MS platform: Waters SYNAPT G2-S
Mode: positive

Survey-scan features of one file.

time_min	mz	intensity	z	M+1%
9.96	609.761	2.8e2	-	-
9.96	329.156	2.4e2	-	-
10.02	230.248	7.5e2	-	-
10.02	259.080	4.1e2	-	-
10.02	190.110	2.6e2	-	-
10.02	271.115	2.4e2	-	-
10.02	472.810	2.1e2	-	-
10.02	653.285	1.7e2	-	-
10.10	377.210	2.0e3	-	-
10.10	279.093	1.9e3	-	-
10.10	176.118	7.5e2	-	-
10.10	136.022	6.2e2	-	-
10.10	303.105	4.8e2	-	-
10.10	166.108	4.4e2	-	-
10.10	232.169	2.7e2	-	-
10.10	126.077	2.6e2	-	-
10.10	167.093	2.3e2	-	-
10.16	187.126	1.5e3	-	-
10.16	165.102	3.5e2	-	-
10.16	133.076	3.4e2	-	-
10.16	262.112	3.4e2	-	-
10.16	175.097	3.3e2	-	-
10.16	229.105	3.1e2	-	-
10.16	185.888	3.0e2	-	-
10.16	207.124	3.0e2	-	-
10.24	201.073	1.0e3	-	-
10.24	243.120	8.5e2	-	-
10.24	284.825	5.1e2	-	-
10.24	164.117	5.1e2	-	-
10.24	231.121	5.0e2	-	-
10.24	530.842	4.9e2	-	-
10.24	121.040	4.4e2	-	-
10.24	206.876	3.3e2	-	-
10.24	558.088	3.2e2	-	-
10.24	251.126	2.8e2	-	-
10.24	175.087	2.6e2	-	-
10.24	391.155	2.5e2	-	-
10.24	181.095	2.2e2	-	-
10.24	665.296	2.0e2	-	-
10.24	164.932	1.9e2	-	-
10.29	471.365	7.2e2	-	-
10.29	165.113	6.4e2	-	-
10.29	139.087	4.3e2	-	-
10.29	343.129	4.0e2	-	-
10.29	368.777	3.4e2	-	-
10.29	533.218	3.3e2	-	-
10.29	192.137	3.1e2	-	-
10.29	404.823	2.8e2	-	-
10.29	588.712	2.3e2	-	-
10.29	313.214	2.0e2	-	-
10.29	343.172	1.9e2	-	-
10.37	245.100	1.0e3	-	-
10.37	377.122	7.7e2	-	-
10.37	227.125	6.4e2	-	-
10.37	150.128	3.7e2	-	-
10.37	294.938	3.6e2	-	-
10.37	445.165	3.6e2	-	-
10.37	191.129	3.4e2	-	-
10.37	362.149	3.3e2	-	-
10.37	287.146	2.8e2	-	-
10.37	401.138	2.6e2	-	-
10.37	400.819	2.5e2	-	-
10.37	120.081	1.8e2	-	-
10.37	177.139	1.7e2	-	-
10.43	218.109	5.4e2	-	-
10.43	245.137	4.9e2	-	-
10.43	103.075	4.1e2	-	-
10.43	166.135	4.0e2	-	-
10.43	157.084	3.8e2	-	-
10.43	285.134	3.2e2	-	-
10.43	192.113	3.0e2	-	-
10.43	370.867	2.9e2	-	-
10.43	787.581	2.4e2	-	-
10.49	257.136	1.1e3	-	-
10.49	148.087	9.8e2	-	-
10.49	262.181	3.4e2	-	-
10.49	549.192	3.2e2	-	-
10.49	114.092	3.1e2	-	-
10.49	152.107	2.8e2	-	-
10.49	536.164	2.3e2	-	-
10.49	562.793	2.1e2	-	-
10.49	124.076	1.8e2	-	-
10.57	326.377	8.6e2	-	-
10.57	213.146	8.4e2	-	-
10.57	607.465	6.4e2	-	-
10.57	216.923	4.3e2	-	-
10.57	168.113	3.3e2	-	-
10.57	168.138	2.5e2	-	-
10.57	155.118	2.3e2	-	-
10.57	182.129	2.2e2	-	-
10.57	231.134	1.6e2	-	-
10.62	430.913	9.5e2	-	-
10.62	164.119	6.6e2	-	-
10.62	125.071	5.8e2	-	-
10.62	161.107	3.9e2	-	-
10.62	505.167	3.4e2	-	-
10.62	274.098	3.3e2	-	-
10.62	313.160	3.2e2	-	-
10.62	494.808	3.1e2	-	-
10.62	637.242	2.9e2	-	-
10.62	165.138	2.6e2	-	-
10.62	179.154	2.3e2	-	-
10.62	126.066	2.3e2	-	-
10.62	166.084	2.2e2	-	-
10.70	148.112	5.2e2	-	-
10.70	285.130	4.9e2	-	-
10.70	274.169	4.8e2	-	-
10.70	396.869	3.4e2	-	-
10.70	163.123	3.3e2	-	-
10.70	559.091	2.7e2	-	-
10.76	144.081	5.0e2	-	-
10.76	561.364	5.0e2	-	-
10.76	149.108	4.9e2	-	-
10.76	630.780	4.4e2	-	-
10.76	818.771	4.1e2	-	-
10.76	368.425	3.1e2	-	-
10.76	414.215	3.0e2	-	-
10.76	251.045	2.8e2	-	-
10.76	203.129	2.4e2	-	-
10.76	733.528	1.7e2	-	-
10.76	725.296	1.6e2	-	-
10.84	582.857	6.0e2	-	-
10.84	598.837	5.7e2	-	-
10.84	587.247	3.7e2	-	-
10.84	178.160	2.5e2	-	-
10.84	158.154	2.0e2	-	-
10.84	399.248	1.9e2	-	-
10.89	220.111	5.7e2	-	-
10.89	347.130	4.2e2	-	-
10.89	766.753	4.0e2	-	-
10.89	377.176	3.7e2	-	-
10.89	593.219	3.1e2	-	-
10.89	498.898	3.1e2	-	-
10.89	691.486	2.5e2	-	-
10.89	172.096	1.8e2	-	-
10.95	638.210	1.5e3	1	60
10.95	174.127	1.0e3	-	-
10.95	305.156	3.8e2	-	-
10.95	304.299	3.6e2	-	-
10.95	468.805	2.8e2	-	-
10.95	259.153	2.5e2	-	-
10.95	134.096	2.5e2	-	-
10.95	421.317	2.5e2	-	-
11.03	271.151	9.2e2	-	-
11.03	139.123	5.7e2	-	-
11.03	177.113	5.2e2	-	-
11.03	227.128	4.6e2	-	-
11.03	174.082	4.3e2	-	-
11.03	182.191	4.2e2	-	-
11.03	352.897	3.4e2	-	-
11.03	194.115	3.3e2	-	-
11.03	308.206	2.4e2	-	-
11.03	380.899	2.0e2	-	-
11.03	208.113	1.8e2	-	-
11.03	202.134	1.8e2	-	-
11.09	171.099	1.4e3	-	-
11.09	137.108	1.1e3	-	-
11.09	582.864	7.8e2	-	-
11.09	367.151	4.1e2	-	-
11.09	136.049	3.9e2	-	-
11.09	179.118	3.7e2	-	-
11.09	167.118	3.7e2	-	-
11.09	127.087	3.5e2	-	-
11.09	302.078	3.3e2	-	-
11.09	247.167	3.3e2	-	-
11.09	401.142	2.6e2	-	-
11.09	631.274	2.1e2	-	-
11.09	493.222	2.1e2	-	-
11.17	452.831	4.0e2	-	-
11.17	329.229	3.0e2	-	-
11.17	167.079	2.6e2	-	-
11.17	588.808	2.3e2	-	-
11.17	113.107	1.5e2	-	-
11.22	111.092	1.0e3	-	-
11.22	514.881	3.9e2	-	-
11.22	199.095	3.7e2	-	-
11.22	681.271	2.8e2	-	-
11.22	616.807	2.6e2	-	-
11.22	179.154	2.5e2	-	-
11.22	104.071	2.4e2	-	-
11.22	207.096	2.4e2	-	-
11.22	435.166	2.2e2	-	-
11.22	412.845	1.8e2	-	-
11.22	347.134	1.7e2	-	-
11.30	109.076	9.4e2	-	-
11.30	719.523	7.9e2	-	-
11.30	215.089	6.3e2	-	-
11.30	471.286	4.6e2	-	-
11.30	174.102	4.4e2	-	-
11.30	283.224	4.0e2	-	-
11.30	362.147	3.7e2	-	-
11.30	396.873	3.4e2	-	-
11.30	378.123	2.7e2	-	-
11.30	172.152	2.7e2	-	-
11.30	317.048	2.5e2	-	-
11.30	138.091	2.4e2	-	-
11.30	205.145	2.3e2	-	-
11.30	243.927	2.1e2	-	-
11.30	231.099	2.1e2	-	-
11.30	548.822	2.0e2	-	-
